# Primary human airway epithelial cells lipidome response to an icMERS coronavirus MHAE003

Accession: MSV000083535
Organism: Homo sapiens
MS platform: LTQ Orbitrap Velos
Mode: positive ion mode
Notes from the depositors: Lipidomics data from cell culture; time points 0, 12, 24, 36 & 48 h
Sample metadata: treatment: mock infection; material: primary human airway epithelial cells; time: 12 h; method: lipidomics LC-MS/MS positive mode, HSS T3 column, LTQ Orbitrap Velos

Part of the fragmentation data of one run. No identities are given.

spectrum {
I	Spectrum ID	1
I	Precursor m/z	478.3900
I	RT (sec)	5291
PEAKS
179.185 | 6
362.206 | 5
365.378 | 8
391.408 | 5
392.350 | 7
393.299 | 20
394.214 | 17
397.316 | 5
403.417 | 10
406.427 | 7
415.349 | 6
416.687 | 8
418.226 | 27
419.193 | 13
419.914 | 10
433.067 | 10
434.374 | 12
436.250 | 15
437.308 | 8
442.464 | 7
460.530 | 100
469.386 | 7
}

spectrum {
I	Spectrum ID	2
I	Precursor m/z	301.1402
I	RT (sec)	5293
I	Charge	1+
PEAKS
124.957 | 6
131.084 | 6
169.166 | 7
181.147 | 7
185.081 | 17
193.210 | 6
201.255 | 10
205.140 | 13
218.068 | 5
226.257 | 11
227.239 | 17
237.207 | 16
239.260 | 5
241.300 | 100
245.307 | 8
251.238 | 12
255.294 | 9
256.164 | 9
259.306 | 19
265.294 | 25
282.332 | 32
283.305 | 99
}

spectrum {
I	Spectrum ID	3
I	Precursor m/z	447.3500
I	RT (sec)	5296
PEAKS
99.096 | 7
106.917 | 9
109.101 | 16
123.017 | 6
127.846 | 7
149.023 | 100
177.168 | 7
235.143 | 14
343.013 | 9
386.172 | 7
}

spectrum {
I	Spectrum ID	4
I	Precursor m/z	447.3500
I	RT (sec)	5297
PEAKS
141.175 | 69
149.151 | 6
235.234 | 9
289.210 | 100
307.304 | 41
361.881 | 8
363.246 | 10
387.263 | 6
389.466 | 8
403.359 | 4
429.446 | 30
431.287 | 37
}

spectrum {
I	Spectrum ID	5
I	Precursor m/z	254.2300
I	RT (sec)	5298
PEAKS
101.101 | 4
113.123 | 6
152.188 | 40
153.176 | 21
155.169 | 16
193.187 | 10
194.199 | 37
220.073 | 5
237.277 | 100
238.037 | 10
}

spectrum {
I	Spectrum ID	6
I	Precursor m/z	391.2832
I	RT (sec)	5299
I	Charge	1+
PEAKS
71.104 | 13
113.104 | 32
149.061 | 82
167.087 | 16
261.194 | 15
279.196 | 100
373.389 | 6
}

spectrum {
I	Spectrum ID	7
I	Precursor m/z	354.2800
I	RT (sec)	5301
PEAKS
103.124 | 100
175.197 | 77
337.375 | 36
}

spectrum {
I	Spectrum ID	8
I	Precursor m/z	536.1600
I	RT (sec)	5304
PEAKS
149.045 | 31
167.055 | 12
221.084 | 7
223.063 | 9
239.094 | 6
281.051 | 47
299.061 | 83
302.908 | 6
320.918 | 14
322.914 | 7
341.018 | 6
344.976 | 10
358.843 | 7
359.028 | 12
415.036 | 45
417.856 | 39
433.851 | 5
434.860 | 8
451.861 | 13
476.755 | 6
476.869 | 100
503.106 | 10
}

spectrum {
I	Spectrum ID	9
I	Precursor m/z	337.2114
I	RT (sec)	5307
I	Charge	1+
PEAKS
179.098 | 6
235.253 | 5
253.214 | 6
264.323 | 6
277.286 | 24
279.229 | 25
280.285 | 11
293.316 | 8
295.321 | 7
309.355 | 9
319.370 | 100
320.351 | 14
}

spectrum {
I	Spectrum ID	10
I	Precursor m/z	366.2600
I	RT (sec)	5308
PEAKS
142.174 | 5
154.130 | 28
154.811 | 6
246.220 | 5
251.197 | 5
265.199 | 5
267.294 | 7
279.256 | 7
281.199 | 14
282.202 | 6
283.119 | 6
292.238 | 5
294.263 | 9
305.232 | 6
306.339 | 42
320.330 | 6
322.171 | 8
324.307 | 6
330.348 | 7
331.313 | 8
348.350 | 100
349.413 | 54
}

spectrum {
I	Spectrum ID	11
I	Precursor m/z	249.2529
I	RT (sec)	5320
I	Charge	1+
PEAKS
118.140 | 27
132.145 | 100
}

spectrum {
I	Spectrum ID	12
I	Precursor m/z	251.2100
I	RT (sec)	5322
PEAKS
117.096 | 4
124.146 | 18
139.171 | 10
140.148 | 4
153.153 | 6
154.169 | 100
180.222 | 10
191.189 | 13
193.242 | 8
194.222 | 30
233.236 | 39
234.247 | 20
}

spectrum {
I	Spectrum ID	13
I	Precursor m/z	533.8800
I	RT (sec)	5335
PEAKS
347.392 | 4
371.329 | 4
389.420 | 5
416.012 | 78
434.094 | 8
446.431 | 7
448.016 | 5
449.329 | 11
471.500 | 5
473.805 | 55
475.031 | 100
475.928 | 14
489.456 | 5
490.422 | 10
491.401 | 10
492.406 | 9
497.535 | 6
503.972 | 5
506.422 | 6
515.545 | 71
516.562 | 46
517.624 | 16
}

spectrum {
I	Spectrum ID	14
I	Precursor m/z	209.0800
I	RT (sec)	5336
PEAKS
149.101 | 71
151.159 | 14
152.136 | 22
166.175 | 5
167.099 | 50
191.160 | 100
}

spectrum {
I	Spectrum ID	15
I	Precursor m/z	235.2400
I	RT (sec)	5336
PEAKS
136.119 | 15
138.166 | 91
161.199 | 9
165.213 | 10
167.213 | 5
174.170 | 5
178.228 | 100
179.149 | 8
189.229 | 8
193.120 | 59
207.213 | 4
217.258 | 56
}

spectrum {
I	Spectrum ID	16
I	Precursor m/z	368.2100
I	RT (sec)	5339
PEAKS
86.108 | 4
132.135 | 100
132.909 | 5
308.348 | 4
350.377 | 16
351.376 | 6
}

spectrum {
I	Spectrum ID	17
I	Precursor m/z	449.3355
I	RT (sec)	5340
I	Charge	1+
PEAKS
95.094 | 60
99.938 | 82
106.912 | 99
123.118 | 100
129.084 | 79
133.018 | 73
153.864 | 76
297.311 | 65
426.855 | 84
}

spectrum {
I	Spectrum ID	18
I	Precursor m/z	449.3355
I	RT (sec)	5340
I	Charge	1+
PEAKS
112.099 | 11
221.249 | 11
255.264 | 20
290.279 | 23
311.335 | 11
321.308 | 13
330.070 | 12
347.352 | 20
351.699 | 16
364.253 | 39
365.158 | 56
367.261 | 14
376.426 | 15
389.375 | 89
390.367 | 26
391.371 | 100
392.439 | 20
403.497 | 25
430.662 | 25
432.497 | 59
433.344 | 36
441.383 | 13
}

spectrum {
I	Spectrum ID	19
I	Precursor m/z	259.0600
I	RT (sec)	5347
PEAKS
155.203 | 5
156.934 | 15
165.066 | 5
166.131 | 5
167.198 | 7
182.051 | 5
185.223 | 100
197.148 | 5
201.212 | 31
203.175 | 9
204.083 | 6
214.249 | 4
215.212 | 8
216.264 | 8
217.239 | 48
227.288 | 5
229.276 | 41
}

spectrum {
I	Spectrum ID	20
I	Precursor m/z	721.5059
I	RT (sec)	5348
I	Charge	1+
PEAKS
184.133 | 67
575.644 | 12
591.727 | 16
595.619 | 75
597.699 | 48
617.575 | 12
618.399 | 13
623.783 | 17
636.229 | 39
637.361 | 45
661.669 | 40
662.771 | 40
663.764 | 23
664.655 | 20
665.473 | 16
677.590 | 31
685.747 | 16
686.855 | 17
702.860 | 39
703.785 | 100
704.730 | 38
709.829 | 14
}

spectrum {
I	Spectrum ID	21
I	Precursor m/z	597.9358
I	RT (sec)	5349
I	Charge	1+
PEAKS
421.263 | 11
455.116 | 9
498.316 | 9
509.417 | 12
512.317 | 10
513.369 | 45
521.919 | 10
523.560 | 16
525.525 | 9
526.719 | 10
535.952 | 16
537.703 | 58
538.503 | 51
539.605 | 27
540.518 | 10
541.264 | 17
552.135 | 14
561.710 | 19
562.735 | 9
579.760 | 76
580.575 | 100
581.581 | 52
}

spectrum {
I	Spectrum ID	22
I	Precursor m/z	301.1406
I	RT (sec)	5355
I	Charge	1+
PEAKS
120.974 | 18
130.137 | 28
155.180 | 11
169.986 | 11
171.173 | 31
181.071 | 12
185.220 | 15
200.796 | 13
217.074 | 11
223.260 | 26
225.262 | 15
229.214 | 11
240.233 | 85
241.279 | 100
242.257 | 59
245.170 | 21
255.315 | 36
257.284 | 44
260.220 | 21
265.275 | 44
282.338 | 39
292.222 | 13
}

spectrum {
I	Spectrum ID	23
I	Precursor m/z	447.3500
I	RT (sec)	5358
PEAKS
85.118 | 21
141.149 | 66
141.883 | 4
149.116 | 6
235.217 | 6
287.709 | 4
289.219 | 100
307.300 | 29
363.298 | 5
387.248 | 16
388.241 | 7
389.308 | 11
406.471 | 5
429.372 | 31
430.381 | 17
431.252 | 39
}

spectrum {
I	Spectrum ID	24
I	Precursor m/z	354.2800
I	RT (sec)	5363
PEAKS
103.080 | 100
118.115 | 30
175.099 | 55
337.358 | 34
}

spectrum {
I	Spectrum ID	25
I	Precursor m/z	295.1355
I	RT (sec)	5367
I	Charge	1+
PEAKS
179.220 | 10
239.178 | 7
253.187 | 9
259.288 | 10
277.339 | 100
279.043 | 10
}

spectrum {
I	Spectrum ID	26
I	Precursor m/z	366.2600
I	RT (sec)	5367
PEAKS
95.085 | 21
135.147 | 13
154.120 | 100
155.996 | 13
189.096 | 15
268.299 | 24
284.292 | 28
306.282 | 16
348.214 | 15
348.295 | 22
}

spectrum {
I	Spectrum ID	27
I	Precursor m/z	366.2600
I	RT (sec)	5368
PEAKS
154.116 | 55
164.035 | 11
184.159 | 11
240.244 | 19
247.184 | 15
265.751 | 41
276.762 | 16
281.136 | 24
282.300 | 31
283.349 | 11
290.355 | 10
292.294 | 15
306.372 | 100
307.180 | 20
320.339 | 19
321.345 | 41
322.356 | 19
324.370 | 47
332.367 | 13
338.337 | 22
347.422 | 18
357.095 | 10
}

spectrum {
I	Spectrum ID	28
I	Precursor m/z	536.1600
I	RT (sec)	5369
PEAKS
149.044 | 41
167.055 | 15
221.083 | 10
223.063 | 8
239.094 | 6
281.050 | 57
299.061 | 100
302.907 | 7
320.918 | 17
322.914 | 8
341.016 | 7
344.976 | 13
358.843 | 9
359.027 | 15
415.035 | 56
417.856 | 45
433.850 | 5
434.859 | 9
451.861 | 13
476.757 | 8
476.869 | 99
503.106 | 8
}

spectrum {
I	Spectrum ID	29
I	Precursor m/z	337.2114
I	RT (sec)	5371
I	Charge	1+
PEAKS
179.138 | 11
219.167 | 7
239.081 | 6
253.151 | 11
254.044 | 4
278.347 | 12
279.329 | 14
291.262 | 4
292.223 | 7
294.315 | 5
307.360 | 5
308.056 | 5
309.299 | 6
317.901 | 5
319.389 | 100
320.338 | 26
}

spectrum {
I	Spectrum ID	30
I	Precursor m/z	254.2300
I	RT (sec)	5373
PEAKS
139.177 | 15
152.169 | 13
154.143 | 9
155.137 | 7
194.227 | 14
196.228 | 67
197.241 | 45
212.144 | 13
236.294 | 100
237.290 | 38
}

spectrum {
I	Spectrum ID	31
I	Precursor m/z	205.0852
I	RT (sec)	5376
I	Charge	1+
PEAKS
101.017 | 6
108.123 | 7
109.002 | 5
135.073 | 22
146.920 | 12
149.145 | 83
163.099 | 100
164.036 | 37
170.171 | 6
187.189 | 40
190.169 | 7
}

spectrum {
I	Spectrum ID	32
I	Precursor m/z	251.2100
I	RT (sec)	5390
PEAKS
124.132 | 16
139.175 | 12
153.181 | 12
154.164 | 100
154.830 | 9
194.195 | 33
195.114 | 4
205.248 | 4
209.197 | 4
233.272 | 31
234.272 | 17
}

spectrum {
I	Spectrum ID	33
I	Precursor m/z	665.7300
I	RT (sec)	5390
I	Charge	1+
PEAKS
352.393 | 15
353.396 | 4
356.388 | 2
646.720 | 7
647.725 | 4
665.735 | 100
}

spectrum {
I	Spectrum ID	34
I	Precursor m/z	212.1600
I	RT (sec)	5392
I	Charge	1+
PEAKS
100.083 | 27
113.123 | 76
136.044 | 6
137.175 | 10
139.111 | 38
152.061 | 100
156.022 | 5
168.214 | 6
195.961 | 10
}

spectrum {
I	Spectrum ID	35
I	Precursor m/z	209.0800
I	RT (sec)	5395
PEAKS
149.041 | 66
153.056 | 5
167.014 | 30
190.003 | 6
191.150 | 100
192.211 | 8
}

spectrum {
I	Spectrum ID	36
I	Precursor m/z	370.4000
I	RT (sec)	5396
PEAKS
161.166 | 7
180.167 | 15
191.209 | 7
195.151 | 37
210.242 | 9
212.238 | 10
266.278 | 9
267.189 | 10
284.090 | 10
285.129 | 28
286.066 | 7
298.350 | 7
300.789 | 10
311.300 | 9
312.262 | 23
313.248 | 13
315.386 | 7
326.263 | 15
327.268 | 7
328.941 | 51
335.303 | 13
353.387 | 100
}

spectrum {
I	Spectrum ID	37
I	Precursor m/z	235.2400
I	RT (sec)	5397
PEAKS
97.983 | 4
118.128 | 100
175.211 | 7
193.196 | 13
217.266 | 14
}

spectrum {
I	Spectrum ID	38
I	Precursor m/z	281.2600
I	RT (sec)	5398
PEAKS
135.084 | 6
141.093 | 19
142.030 | 8
150.190 | 11
163.171 | 6
166.194 | 37
179.229 | 15
195.224 | 13
197.226 | 12
205.128 | 31
206.132 | 61
207.203 | 100
222.275 | 16
223.244 | 15
225.044 | 13
239.181 | 13
251.195 | 8
265.277 | 7
}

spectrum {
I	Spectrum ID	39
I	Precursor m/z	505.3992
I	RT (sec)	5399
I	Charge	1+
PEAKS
223.055 | 6
253.226 | 7
281.258 | 5
283.323 | 12
338.156 | 6
389.268 | 11
392.776 | 5
417.441 | 7
420.342 | 26
421.292 | 13
428.295 | 6
433.508 | 6
446.378 | 6
447.403 | 32
462.435 | 6
463.417 | 13
469.729 | 6
487.524 | 100
488.494 | 27
489.424 | 7
496.512 | 9
497.140 | 12
}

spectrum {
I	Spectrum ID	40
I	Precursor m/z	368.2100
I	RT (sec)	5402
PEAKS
86.106 | 15
159.165 | 5
184.219 | 4
201.206 | 8
241.096 | 4
255.308 | 9
268.293 | 7
278.196 | 4
280.191 | 13
283.134 | 9
284.283 | 8
309.341 | 10
310.249 | 24
314.384 | 5
323.360 | 8
324.396 | 10
326.322 | 8
327.252 | 6
333.334 | 8
334.127 | 4
350.433 | 100
}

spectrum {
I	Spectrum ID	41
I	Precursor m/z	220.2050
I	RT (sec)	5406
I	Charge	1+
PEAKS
138.101 | 12
150.044 | 16
152.167 | 6
160.139 | 92
177.092 | 10
178.153 | 41
179.094 | 32
190.799 | 6
202.207 | 100
207.099 | 6
218.247 | 6
}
